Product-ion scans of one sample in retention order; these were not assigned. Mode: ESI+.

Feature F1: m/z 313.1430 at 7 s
strong (>30%): 91.055 149.022 313.141
medium (5-30%): 118.084 119.089 121.026 205.085 208.900 278.893 296.214 296.247
weak (<5%): 59.069 65.040 95.083 256.202 267.160 277.217

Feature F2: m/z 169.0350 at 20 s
strong (>30%): 126.020 141.034 151.999
medium (5-30%): 53.015 68.022 69.005 70.037 96.012 98.029 124.008 151.013
weak (<5%): 55.029 81.006 96.021 123.111

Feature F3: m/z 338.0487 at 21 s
strong (>30%): 177.043 179.040
medium (5-30%): 71.038 88.064 232.044 285.047
weak (<5%): 73.036 90.061 105.090 124.039 126.037 141.067 194.067 230.046 283.052

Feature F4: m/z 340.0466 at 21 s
strong (>30%): 177.043 179.040 181.037
medium (5-30%): 71.038 73.035 88.064 90.061 232.043 285.046 287.044
weak (<5%): 105.090 196.067 234.039

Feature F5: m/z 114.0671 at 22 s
strong (>30%): 86.070

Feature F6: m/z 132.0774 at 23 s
strong (>30%): 86.097 132.077
medium (5-30%): 90.057
weak (<5%): 62.929

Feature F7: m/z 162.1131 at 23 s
strong (>30%): 120.966 162.112
medium (5-30%): 58.067 60.083 85.028 102.090 103.040

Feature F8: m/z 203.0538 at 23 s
strong (>30%): 120.967
medium (5-30%): 203.053
weak (<5%): 104.993

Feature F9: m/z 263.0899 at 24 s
strong (>30%): 98.919 202.969 263.087
medium (5-30%): 112.897 114.893 120.965 203.054
weak (<5%): 104.991 122.963 180.973 181.025

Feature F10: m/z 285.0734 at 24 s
strong (>30%): 120.967 202.970
medium (5-30%): 104.993 112.896 186.994 241.081 285.072
weak (<5%): 165.014 225.035

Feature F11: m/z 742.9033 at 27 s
strong (>30%): 136.941 218.943 300.947 316.920 464.948 480.925 562.928 578.899 644.933 742.908
medium (5-30%): 202.969 234.918 284.969 292.877 308.853 382.948 398.917 464.799 472.845 496.892 546.786 546.925 546.948 562.759 562.961 644.756
weak (<5%): 644.787 660.920

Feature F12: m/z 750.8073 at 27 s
strong (>30%): 292.874 456.869 472.855 554.859 570.834 652.834
medium (5-30%): 112.899 136.940 218.948 276.899 300.947 308.853 316.916 316.931 332.894 374.871 398.918 398.937 488.830 554.839 555.008 586.799 594.887 652.806 652.869 701.367 726.165
weak (<5%): 390.853

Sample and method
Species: Homo sapiens
Study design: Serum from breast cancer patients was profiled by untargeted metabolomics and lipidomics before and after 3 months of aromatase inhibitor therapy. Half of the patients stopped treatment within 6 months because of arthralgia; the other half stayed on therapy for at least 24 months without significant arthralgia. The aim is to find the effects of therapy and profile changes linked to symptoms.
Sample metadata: material: serum; treatment: aromatase inhibitor therapy; clinical group: stopped therapy within 6 months due to arthralgia; time: 3 months; method: positive mode
Data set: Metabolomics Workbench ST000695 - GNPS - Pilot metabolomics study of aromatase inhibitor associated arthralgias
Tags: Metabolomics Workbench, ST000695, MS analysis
